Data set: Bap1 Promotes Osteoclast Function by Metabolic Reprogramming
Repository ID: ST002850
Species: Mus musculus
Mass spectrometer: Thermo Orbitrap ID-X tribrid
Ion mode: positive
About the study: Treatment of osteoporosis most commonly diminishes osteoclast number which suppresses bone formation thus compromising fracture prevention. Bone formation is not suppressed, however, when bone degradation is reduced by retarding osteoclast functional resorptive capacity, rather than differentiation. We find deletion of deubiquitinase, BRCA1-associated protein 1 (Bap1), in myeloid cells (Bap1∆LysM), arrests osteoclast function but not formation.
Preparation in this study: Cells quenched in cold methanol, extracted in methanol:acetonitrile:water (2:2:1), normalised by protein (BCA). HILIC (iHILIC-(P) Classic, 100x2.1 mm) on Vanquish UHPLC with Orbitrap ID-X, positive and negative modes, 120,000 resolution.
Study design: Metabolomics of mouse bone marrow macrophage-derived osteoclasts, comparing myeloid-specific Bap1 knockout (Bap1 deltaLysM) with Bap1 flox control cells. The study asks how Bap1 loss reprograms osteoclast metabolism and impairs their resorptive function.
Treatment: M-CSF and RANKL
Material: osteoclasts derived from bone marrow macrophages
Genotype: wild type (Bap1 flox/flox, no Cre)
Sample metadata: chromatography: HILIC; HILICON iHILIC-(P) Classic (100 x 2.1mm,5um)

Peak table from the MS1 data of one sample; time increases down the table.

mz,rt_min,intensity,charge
414.702,6.40,3.7e4,-
101.060,6.40,3.1e4,-
746.320,6.40,2.8e4,-
594.300,6.40,2.5e4,-
302.172,6.40,2.4e4,-
152.071,6.40,1.9e4,-
425.214,6.40,1.9e4,-
123.067,6.40,1.6e4,-
120.056,6.40,1.6e4,-
501.278,6.40,1.5e4,-
110.060,6.40,1.4e4,-
517.273,6.40,1.2e4,-
205.082,6.43,1.6e5,-
116.143,6.43,8.4e4,-
258.145,6.43,6.5e4,-
255.064,6.43,5.0e4,-
456.256,6.43,4.0e4,-
329.193,6.43,3.0e4,-
247.167,6.43,2.6e4,-
165.113,6.43,2.0e4,-
152.049,6.43,2.0e4,-
119.064,6.43,1.9e4,-
230.140,6.43,1.5e4,-
262.140,6.43,1.5e4,-
388.230,6.46,1.2e5,1
502.298,6.46,6.5e4,-
540.099,6.46,6.2e4,-
390.235,6.46,4.5e4,-
395.204,6.46,3.5e4,-
466.241,6.46,2.8e4,-
473.272,6.46,2.1e4,-
565.794,6.46,2.1e4,-
130.061,6.46,2.0e4,-
228.632,6.46,2.0e4,-
284.664,6.46,2.0e4,-
447.256,6.46,1.8e4,-
188.055,6.46,1.4e4,-
400.255,6.46,1.3e4,-
471.267,6.46,1.0e4,-
184.083,6.46,1.0e4,-
238.045,6.49,1.5e5,-
372.224,6.49,1.0e5,-
430.241,6.49,8.8e4,-
399.129,6.49,7.4e4,-
347.204,6.49,6.5e4,-
343.719,6.49,5.8e4,-
627.346,6.49,5.8e4,-
173.479,6.49,5.6e4,-
443.261,6.49,5.5e4,-
319.198,6.49,5.4e4,-
400.230,6.49,4.9e4,-
241.049,6.49,4.3e4,-
320.037,6.49,4.3e4,-
461.272,6.49,3.8e4,-
274.274,6.49,3.5e4,-
195.003,6.49,3.4e4,-
424.219,6.49,3.3e4,-
404.225,6.49,2.9e4,-
194.102,6.49,2.9e4,-
416.225,6.49,2.8e4,-
428.250,6.49,2.3e4,-
417.246,6.49,2.3e4,-
234.077,6.49,2.3e4,-
514.298,6.49,2.1e4,-
415.238,6.49,2.1e4,-
175.119,6.49,2.1e4,-
284.053,6.49,2.1e4,-
240.140,6.49,2.0e4,-
249.145,6.49,1.6e4,-
187.071,6.49,1.5e4,-
222.149,6.49,1.5e4,-
108.068,6.49,1.4e4,-
244.165,6.49,1.4e4,-
429.246,6.49,1.0e4,-
462.230,6.49,1.0e4,-
680.480,6.49,1.0e4,-
242.150,6.52,1.3e5,2
359.204,6.52,9.0e4,-
98.984,6.52,9.0e4,-
427.151,6.52,4.3e4,-
99.055,6.52,4.0e4,-
367.197,6.52,2.7e4,-
351.097,6.52,2.5e4,-
395.161,6.52,2.4e4,-
291.671,6.52,2.1e4,-
412.255,6.52,1.9e4,-
204.111,6.52,1.9e4,-
361.203,6.52,1.7e4,-
167.081,6.52,1.5e4,-
387.199,6.52,1.3e4,-
136.076,6.52,8.6e3,-
191.066,6.55,1.5e5,-
557.293,6.55,8.0e4,-
472.749,6.55,7.3e4,2
276.119,6.55,7.1e4,-
361.183,6.55,5.8e4,-
260.053,6.55,4.3e4,-
322.677,6.55,3.3e4,-
166.098,6.55,2.2e4,-
460.251,6.55,2.1e4,-
84.081,6.55,1.7e4,-
108.056,6.55,1.0e4,-
213.094,6.55,1.0e4,-
268.104,6.58,1.7e5,-
331.198,6.58,4.1e4,-
498.256,6.58,3.6e4,-
554.293,6.58,2.4e4,-
338.182,6.58,2.1e4,-
257.640,6.58,1.6e4,-
169.097,6.58,1.3e4,-
303.177,6.58,1.1e4,-
110.027,6.58,1.1e4,-
842.886,6.58,1.1e4,-
172.116,6.58,1.1e4,-
194.118,6.58,1.1e4,-
847.901,6.58,9.8e3,-
551.777,6.58,8.3e3,-
182.190,6.58,8.2e3,-
282.064,6.58,7.9e3,-
309.129,6.61,1.5e5,1
389.113,6.61,3.4e4,-
702.349,6.61,2.0e4,-
168.066,6.61,1.8e4,-
141.113,6.61,1.8e4,-
377.203,6.61,1.7e4,-
126.055,6.61,1.7e4,-
203.086,6.61,1.1e4,-
337.125,6.61,8.3e3,-
416.860,6.64,8.3e4,-
227.114,6.64,6.1e4,-
176.103,6.64,3.5e4,-
612.074,6.64,2.7e4,-
360.150,6.64,2.7e4,-
159.076,6.64,2.4e4,-
310.176,6.64,1.6e4,-
414.884,6.64,1.2e4,-
318.191,6.64,1.1e4,-
571.320,6.64,8.4e3,-
210.087,6.64,6.5e3,-
489.115,6.67,1.4e5,1
534.636,6.67,1.3e5,3
336.894,6.67,4.8e4,-
577.748,6.67,4.4e4,2
232.129,6.67,2.2e4,-
448.914,6.67,1.7e4,-
433.887,6.67,1.6e4,-
468.903,6.67,8.9e3,-
132.066,6.67,7.9e3,-
112.076,6.67,7.9e3,-
229.129,6.67,7.4e3,-
276.167,6.70,5.6e4,-
573.263,6.70,2.8e4,-
369.680,6.70,2.6e4,-
475.262,6.70,2.3e4,-
579.065,6.70,2.0e4,-
238.135,6.70,1.5e4,-
560.079,6.70,1.4e4,-
498.298,6.70,1.3e4,-
577.311,6.70,1.3e4,-
358.208,6.70,9.8e3,-
768.122,6.70,8.3e3,-
289.187,6.73,1.4e5,1
217.082,6.73,8.0e4,-
235.092,6.73,6.6e4,-
431.073,6.73,4.6e4,-
550.609,6.73,2.9e4,3
666.011,6.73,2.1e4,-
355.209,6.73,1.8e4,-
118.065,6.73,1.7e4,-
333.177,6.73,1.4e4,-
144.066,6.73,1.1e4,-
381.225,6.73,1.1e4,-
482.175,6.73,1.0e4,-
131.081,6.73,9.7e3,-
391.194,6.73,7.9e3,-
505.262,6.76,1.7e5,1
248.161,6.76,1.0e5,-
706.066,6.76,8.7e4,-
410.725,6.76,7.4e4,2
204.087,6.76,6.5e4,-
625.116,6.76,6.1e4,-
478.236,6.76,5.0e4,-
331.156,6.76,3.1e4,-
636.284,6.76,3.0e4,-
116.107,6.76,2.6e4,-
349.054,6.76,1.9e4,-
138.055,6.76,1.5e4,-
308.064,6.76,1.4e4,-
152.107,6.76,7.1e3,-
154.061,6.76,6.6e3,-
637.312,6.79,1.9e5,3
98.071,6.79,1.7e5,-
686.360,6.79,4.8e4,2
478.486,6.79,3.9e4,-
955.464,6.79,2.9e4,2
630.071,6.79,2.6e4,-
414.210,6.79,1.6e4,-
151.096,6.79,1.2e4,-
244.191,6.79,1.1e4,-
136.087,6.79,9.8e3,-
